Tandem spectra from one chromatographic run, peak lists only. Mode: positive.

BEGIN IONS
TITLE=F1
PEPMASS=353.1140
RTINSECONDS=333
95.090 32
129.050 26
186.004 24
195.015 100
204.016 35
207.032 40
214.041 36
214.125 38
232.126 33
235.174 29
237.057 30
243.059 27
251.070 95
252.077 39
270.167 26
273.064 32
274.949 31
297.064 29
315.065 38
317.263 37
331.216 31
353.113 27
END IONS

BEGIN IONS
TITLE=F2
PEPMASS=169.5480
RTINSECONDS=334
93.067 29
145.974 88
156.028 83
158.036 100
END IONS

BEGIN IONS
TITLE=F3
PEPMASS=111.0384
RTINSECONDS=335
79.015 30
87.001 45
88.020 29
90.008 52
97.025 40
99.016 100
99.085 9
99.123 12
111.042 32
END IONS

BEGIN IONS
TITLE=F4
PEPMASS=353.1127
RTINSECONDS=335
117.076 28
129.054 32
147.078 25
157.085 35
195.010 100
196.998 25
204.016 36
209.021 35
223.045 37
242.152 38
251.072 82
271.207 28
281.028 33
307.039 28
331.234 28
332.147 28
335.044 28
335.250 27
340.209 31
351.206 26
351.253 34
353.109 61
END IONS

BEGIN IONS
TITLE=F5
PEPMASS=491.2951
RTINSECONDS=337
173.010 21
207.029 24
213.094 15
242.910 18
245.078 100
249.115 17
259.171 15
265.191 15
267.193 57
268.197 15
269.122 17
269.208 41
270.213 19
271.093 19
271.178 15
272.105 17
292.235 14
346.213 16
365.187 20
376.187 17
440.365 17
482.355 17
END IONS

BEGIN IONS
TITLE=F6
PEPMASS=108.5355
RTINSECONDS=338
87.003 42
89.502 28
93.151 19
98.511 100
101.558 15
105.013 21
END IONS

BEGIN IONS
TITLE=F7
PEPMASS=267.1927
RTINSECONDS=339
85.105 10
97.116 6
107.052 10
115.073 12
140.995 4
150.096 12
155.142 8
161.130 11
174.183 9
175.142 8
190.043 10
205.099 9
234.184 9
240.114 11
247.856 10
249.159 12
267.191 100
END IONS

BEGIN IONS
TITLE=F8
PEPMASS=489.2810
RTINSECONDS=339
126.041 18
155.145 19
209.030 22
245.076 100
245.193 22
246.044 22
246.083 33
264.085 21
266.185 18
267.192 75
267.231 19
268.171 25
268.194 18
269.211 40
277.036 21
292.140 20
373.666 22
387.065 20
400.839 20
419.044 20
444.861 20
448.058 22
END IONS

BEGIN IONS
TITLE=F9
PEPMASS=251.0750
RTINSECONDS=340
149.024 100
168.000 50
169.079 36
177.051 37
177.815 21
178.065 48
193.004 26
197.118 41
204.016 13
204.187 45
209.154 46
210.118 50
223.069 25
232.044 40
233.133 42
233.160 60
243.059 46
249.106 48
END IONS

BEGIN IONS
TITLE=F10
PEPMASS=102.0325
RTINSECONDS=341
79.018 98
79.038 14
79.058 20
88.021 100
89.019 48
91.020 47
93.046 45
END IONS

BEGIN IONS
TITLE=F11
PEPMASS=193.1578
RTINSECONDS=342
83.087 47
93.071 62
95.082 46
97.987 47
119.081 41
130.007 47
133.007 44
133.101 53
135.021 58
135.120 27
139.012 56
139.150 39
142.019 58
152.942 42
152.966 38
153.010 39
158.999 49
167.065 42
170.055 74
171.109 47
175.145 80
193.156 100
END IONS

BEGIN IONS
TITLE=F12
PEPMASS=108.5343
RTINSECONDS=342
87.005 100
89.000 90
95.010 79
98.008 84
98.909 52
END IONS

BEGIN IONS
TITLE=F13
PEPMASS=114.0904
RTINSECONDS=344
102.506 19
114.089 100
END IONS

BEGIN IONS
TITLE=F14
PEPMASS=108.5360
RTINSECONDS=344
87.003 60
90.946 13
98.016 36
98.513 100
END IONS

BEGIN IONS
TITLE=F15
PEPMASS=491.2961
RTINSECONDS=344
100.042 26
149.019 21
161.097 26
177.051 35
186.042 19
220.940 28
223.099 24
244.080 24
245.079 100
251.127 40
265.084 26
265.181 26
267.187 21
269.210 60
270.208 40
271.113 19
286.928 22
307.095 20
317.072 27
321.171 24
421.106 26
437.080 24
END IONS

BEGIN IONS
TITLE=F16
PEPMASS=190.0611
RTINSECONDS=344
95.084 43
149.024 100
149.937 36
151.111 38
155.140 37
167.954 51
168.028 64
186.085 50
188.045 48
188.094 76
END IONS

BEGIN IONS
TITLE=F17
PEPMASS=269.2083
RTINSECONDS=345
97.050 16
107.083 21
109.113 26
135.042 25
170.963 23
177.124 20
189.135 24
219.079 24
223.093 24
225.051 25
228.948 5
229.223 20
234.185 18
238.801 6
249.103 21
269.207 100
END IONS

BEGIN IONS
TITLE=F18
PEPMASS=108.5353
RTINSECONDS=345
87.001 52
89.504 100
95.513 49
98.203 46
98.510 93
103.515 19
END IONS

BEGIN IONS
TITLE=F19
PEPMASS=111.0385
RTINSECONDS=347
78.998 85
79.015 85
87.001 36
96.005 100
97.026 58
100.026 92
END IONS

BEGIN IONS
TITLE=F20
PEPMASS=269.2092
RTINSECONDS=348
95.084 32
133.099 32
136.004 26
147.115 31
153.057 36
175.124 6
189.838 21
194.127 30
205.997 26
211.142 24
212.001 23
213.169 48
223.143 34
225.066 37
229.981 22
251.071 32
253.186 32
257.152 32
258.116 38
259.098 7
259.776 9
269.211 100
END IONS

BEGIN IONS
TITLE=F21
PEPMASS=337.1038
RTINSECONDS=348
149.947 63
152.107 43
165.088 33
166.109 47
169.099 47
226.976 38
233.109 29
247.080 40
256.235 46
267.104 37
269.207 32
271.021 29
272.210 24
272.236 34
292.103 56
301.011 26
303.243 37
317.189 30
325.046 29
331.223 25
333.032 26
337.099 100
END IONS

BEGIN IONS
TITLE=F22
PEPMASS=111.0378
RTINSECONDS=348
79.019 49
87.005 61
88.026 53
91.026 53
97.026 100
98.949 19
99.022 59
100.032 58
100.982 15
END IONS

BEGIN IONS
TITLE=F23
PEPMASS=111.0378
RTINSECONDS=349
78.036 21
79.015 87
86.999 88
88.024 100
91.028 96
96.007 78
END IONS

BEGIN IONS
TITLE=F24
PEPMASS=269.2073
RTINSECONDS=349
98.102 25
121.100 22
124.127 16
151.114 21
167.992 22
169.159 16
201.017 19
210.914 15
217.903 15
233.002 21
233.157 25
233.977 30
238.957 9
243.856 10
244.101 4
251.080 31
253.190 62
260.093 23
269.209 100
END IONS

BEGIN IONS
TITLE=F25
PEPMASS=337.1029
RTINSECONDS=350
114.092 64
142.170 74
151.096 71
161.054 44
177.052 76
185.082 64
237.108 68
251.072 33
251.162 44
257.098 47
273.063 59
281.038 75
288.080 73
289.144 80
293.130 46
297.197 33
315.039 46
317.036 53
317.245 49
319.277 100
319.302 64
328.079 82
END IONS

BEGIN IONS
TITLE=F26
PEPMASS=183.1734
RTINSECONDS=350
90.942 34
96.084 21
97.969 61
97.988 22
98.965 26
114.958 32
115.966 39
130.988 26
137.126 32
137.143 23
141.958 30
149.023 32
156.139 87
159.968 100
161.966 30
167.112 36
END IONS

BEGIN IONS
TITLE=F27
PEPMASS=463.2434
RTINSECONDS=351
107.066 16
149.024 25
177.007 30
177.055 47
178.057 21
209.027 21
223.098 100
224.103 22
235.171 15
245.077 70
245.110 23
246.083 23
251.036 15
257.146 15
263.090 15
289.127 23
298.089 18
319.188 17
342.093 19
361.186 17
411.166 23
442.194 17
END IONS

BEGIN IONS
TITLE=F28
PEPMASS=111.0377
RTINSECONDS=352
87.004 100
88.020 74
96.005 78
97.026 58
99.014 82
END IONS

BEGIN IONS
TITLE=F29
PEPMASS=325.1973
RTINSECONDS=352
149.130 28
182.957 43
195.011 47
204.061 13
207.051 37
209.188 42
225.045 46
226.045 33
233.110 47
258.925 38
264.734 22
268.989 19
279.152 36
285.276 45
295.100 22
303.187 44
305.115 33
306.134 51
307.054 42
307.154 36
323.150 35
325.198 100
END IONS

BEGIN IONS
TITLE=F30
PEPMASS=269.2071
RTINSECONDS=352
84.960 40
156.963 42
173.133 35
207.028 26
229.212 36
236.041 49
242.923 17
251.181 41
269.209 100
END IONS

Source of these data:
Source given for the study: Homo sapiens
Instrument: maXis
This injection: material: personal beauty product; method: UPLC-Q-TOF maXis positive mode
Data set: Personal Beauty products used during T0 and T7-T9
